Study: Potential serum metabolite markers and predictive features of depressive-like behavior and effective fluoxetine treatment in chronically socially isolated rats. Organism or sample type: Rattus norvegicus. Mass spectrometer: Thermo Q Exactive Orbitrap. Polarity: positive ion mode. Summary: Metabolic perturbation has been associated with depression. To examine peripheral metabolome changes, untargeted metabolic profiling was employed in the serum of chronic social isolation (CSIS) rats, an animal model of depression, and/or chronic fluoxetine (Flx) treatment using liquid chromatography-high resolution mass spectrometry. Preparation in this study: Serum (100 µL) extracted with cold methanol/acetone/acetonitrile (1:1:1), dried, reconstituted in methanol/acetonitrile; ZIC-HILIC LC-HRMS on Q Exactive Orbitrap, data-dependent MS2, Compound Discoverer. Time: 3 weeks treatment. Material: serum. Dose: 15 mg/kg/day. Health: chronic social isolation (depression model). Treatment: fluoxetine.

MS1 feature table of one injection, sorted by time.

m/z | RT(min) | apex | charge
205.118 | 15.90 | 1.0e5 | -
164.107 | 15.90 | 1.9e4 | -
83.047 | 15.90 | 1.8e4 | -
98.096 | 15.90 | 1.7e4 | -
276.155 | 15.95 | 5.4e5 | 1
192.074 | 15.95 | 4.3e5 | -
214.056 | 15.95 | 1.1e5 | -
144.113 | 15.95 | 1.0e5 | -
119.118 | 15.95 | 9.3e4 | -
298.137 | 15.95 | 5.4e4 | -
388.341 | 15.95 | 2.1e4 | -
82.048 | 16.01 | 2.3e5 | -
208.180 | 16.01 | 1.2e5 | -
83.068 | 16.01 | 6.2e4 | -
93.045 | 16.01 | 5.1e4 | -
84.081 | 16.06 | 8.1e5 | 1
83.052 | 16.06 | 7.1e4 | -
298.186 | 16.06 | 4.2e4 | -
148.097 | 16.06 | 3.0e4 | -
174.112 | 16.06 | 2.3e4 | -
90.055 | 16.11 | 1.1e6 | -
156.068 | 16.11 | 2.9e5 | -
60.045 | 16.11 | 2.7e5 | -
67.042 | 16.11 | 2.2e5 | -
165.095 | 16.11 | 1.9e5 | -
224.051 | 16.11 | 1.3e5 | -
69.045 | 16.11 | 1.1e5 | -
156.089 | 16.11 | 9.6e4 | -
107.060 | 16.11 | 7.6e4 | -
156.055 | 16.11 | 7.1e4 | -
159.113 | 16.11 | 6.8e4 | -
333.115 | 16.11 | 6.6e4 | -
156.113 | 16.11 | 6.5e4 | -
157.097 | 16.11 | 5.6e4 | -
387.046 | 16.11 | 5.3e4 | -
355.097 | 16.11 | 4.4e4 | -
236.083 | 16.11 | 3.9e4 | -
256.175 | 16.11 | 3.6e4 | -
178.086 | 16.11 | 3.5e4 | -
564.097 | 16.11 | 3.3e4 | -
227.084 | 16.11 | 3.1e4 | -
216.014 | 16.11 | 3.0e4 | -
121.039 | 16.11 | 2.8e4 | -
151.086 | 16.11 | 2.7e4 | -
150.091 | 16.11 | 2.5e4 | -
222.148 | 16.11 | 2.4e4 | -
164.084 | 16.17 | 1.3e6 | -
88.076 | 16.17 | 1.2e6 | -
93.045 | 16.17 | 8.1e5 | -
187.070 | 16.17 | 6.7e5 | -
311.145 | 16.17 | 6.2e5 | 1
164.091 | 16.17 | 5.2e5 | -
256.001 | 16.17 | 4.9e5 | -
111.055 | 16.17 | 4.8e5 | -
224.011 | 16.17 | 4.5e5 | -
141.113 | 16.17 | 4.0e5 | -
117.076 | 16.17 | 3.8e5 | -
333.127 | 16.17 | 3.0e5 | 1
125.015 | 16.17 | 2.9e5 | -
112.087 | 16.17 | 2.7e5 | -
82.052 | 16.17 | 2.6e5 | -
365.065 | 16.17 | 2.3e5 | -
218.149 | 16.17 | 2.3e5 | -
320.157 | 16.17 | 2.0e5 | -
117.082 | 16.17 | 1.8e5 | -
223.988 | 16.17 | 1.8e5 | -
138.066 | 16.17 | 1.7e5 | -
139.050 | 16.17 | 1.5e5 | -
160.097 | 16.17 | 1.4e5 | -
183.988 | 16.17 | 1.3e5 | -
167.092 | 16.17 | 1.2e5 | -
128.107 | 16.17 | 1.2e5 | -
270.016 | 16.17 | 1.1e5 | -
374.076 | 16.17 | 9.0e4 | -
120.095 | 16.17 | 7.6e4 | -
134.071 | 16.17 | 7.6e4 | -
179.055 | 16.17 | 7.3e4 | -
520.135 | 16.17 | 7.2e4 | -
198.004 | 16.17 | 6.8e4 | -
195.993 | 16.17 | 6.2e4 | -
355.109 | 16.17 | 6.2e4 | -
83.080 | 16.17 | 5.8e4 | -
194.032 | 16.17 | 5.6e4 | -
141.102 | 16.17 | 5.5e4 | -
182.009 | 16.17 | 4.8e4 | -
139.086 | 16.17 | 4.7e4 | -
542.115 | 16.17 | 3.6e4 | -
167.998 | 16.17 | 3.6e4 | -
146.060 | 16.17 | 3.6e4 | -
240.028 | 16.17 | 3.1e4 | -
277.983 | 16.17 | 3.0e4 | -
201.102 | 16.17 | 2.9e4 | -
167.089 | 16.17 | 2.9e4 | -
126.128 | 16.17 | 2.8e4 | -
123.090 | 16.17 | 2.5e4 | -
356.351 | 16.17 | 2.4e4 | -
133.063 | 16.17 | 2.4e4 | -
125.986 | 16.17 | 2.3e4 | -
162.091 | 16.17 | 2.1e4 | -
140.010 | 16.17 | 1.8e4 | -
110.067 | 16.22 | 1.2e5 | -
342.138 | 16.22 | 1.1e5 | -
377.091 | 16.22 | 7.3e4 | -
101.073 | 16.22 | 3.6e4 | -
165.047 | 16.22 | 1.9e4 | -
200.040 | 16.28 | 5.6e5 | 1
100.079 | 16.33 | 5.1e4 | -
123.055 | 16.39 | 5.8e5 | -
144.102 | 16.39 | 3.0e5 | -
260.171 | 16.39 | 6.6e4 | -
98.096 | 16.39 | 3.2e4 | -
126.091 | 16.39 | 2.6e4 | -
129.138 | 16.39 | 2.4e4 | -
84.081 | 16.44 | 1.1e6 | -
130.159 | 16.44 | 8.2e5 | -
125.015 | 16.44 | 3.5e5 | -
194.117 | 16.44 | 2.5e5 | -
130.122 | 16.44 | 2.0e5 | -
219.082 | 16.44 | 1.9e5 | -
209.054 | 16.44 | 1.4e5 | -
223.144 | 16.44 | 9.7e4 | -
256.299 | 16.44 | 9.0e4 | -
251.185 | 16.44 | 5.3e4 | -
74.023 | 16.44 | 5.3e4 | -
328.320 | 16.44 | 4.2e4 | -
196.126 | 16.44 | 3.8e4 | -
518.320 | 16.44 | 2.5e4 | -
226.164 | 16.44 | 2.5e4 | -
368.424 | 16.44 | 1.9e4 | -
523.341 | 16.50 | 8.1e5 | -
184.124 | 16.50 | 7.4e5 | -
70.065 | 16.50 | 6.8e5 | -
61.040 | 16.50 | 6.5e5 | -
84.057 | 16.50 | 6.2e5 | -
359.238 | 16.50 | 5.3e5 | -
114.102 | 16.50 | 4.7e5 | -
157.108 | 16.50 | 3.7e5 | -
371.212 | 16.50 | 3.5e5 | -
72.081 | 16.50 | 3.1e5 | -
131.129 | 16.50 | 2.5e5 | -
184.129 | 16.50 | 2.1e5 | -
138.105 | 16.50 | 2.0e5 | -
179.089 | 16.50 | 2.0e5 | -
112.087 | 16.50 | 1.7e5 | -
167.104 | 16.50 | 1.6e5 | -
122.084 | 16.50 | 1.5e5 | -
403.149 | 16.50 | 1.3e5 | -
207.109 | 16.50 | 1.3e5 | -
270.064 | 16.50 | 1.1e5 | -
87.078 | 16.50 | 9.8e4 | -
857.124 | 16.50 | 9.8e4 | -
292.197 | 16.50 | 9.8e4 | -
115.086 | 16.50 | 8.9e4 | -
208.060 | 16.50 | 8.2e4 | -
60.081 | 16.50 | 8.0e4 | -
213.074 | 16.50 | 7.0e4 | -
180.074 | 16.50 | 6.4e4 | -
142.086 | 16.50 | 5.5e4 | -
145.985 | 16.50 | 5.2e4 | -
75.075 | 16.50 | 5.0e4 | -
178.071 | 16.50 | 4.4e4 | -
154.050 | 16.50 | 4.2e4 | -
92.037 | 16.50 | 3.9e4 | -
152.107 | 16.50 | 2.6e4 | -
254.093 | 16.50 | 2.5e4 | -
83.058 | 16.55 | 5.6e5 | -
175.106 | 16.55 | 3.4e5 | -
275.043 | 16.55 | 1.9e5 | -
252.134 | 16.55 | 1.9e5 | -
545.324 | 16.55 | 9.9e4 | -
83.052 | 16.55 | 9.5e4 | -
74.023 | 16.55 | 7.4e4 | -
243.093 | 16.55 | 5.5e4 | -
238.086 | 16.55 | 5.1e4 | -
381.219 | 16.55 | 4.1e4 | -
123.081 | 16.55 | 3.1e4 | -
122.060 | 16.55 | 2.4e4 | -
122.071 | 16.55 | 2.3e4 | -
126.102 | 16.61 | 7.8e5 | -
153.066 | 16.61 | 6.5e5 | 1
204.134 | 16.61 | 3.9e5 | -
224.011 | 16.61 | 3.5e5 | -
171.090 | 16.61 | 3.5e5 | -
184.985 | 16.61 | 2.0e5 | -
170.099 | 16.61 | 1.4e5 | -
97.076 | 16.61 | 1.1e5 | -
169.977 | 16.61 | 9.2e4 | -
274.187 | 16.61 | 7.8e4 | -
226.011 | 16.61 | 7.5e4 | -
166.123 | 16.61 | 2.6e4 | -
318.129 | 16.61 | 2.3e4 | -
109.076 | 16.66 | 2.9e5 | -
125.071 | 16.66 | 2.3e5 | -
96.068 | 16.66 | 1.0e5 | -
135.055 | 16.66 | 5.8e4 | -
302.134 | 16.77 | 1.1e6 | -
88.076 | 16.77 | 1.1e6 | -
221.149 | 16.77 | 7.2e5 | -
74.060 | 16.77 | 4.4e5 | -
209.128 | 16.77 | 3.9e5 | -
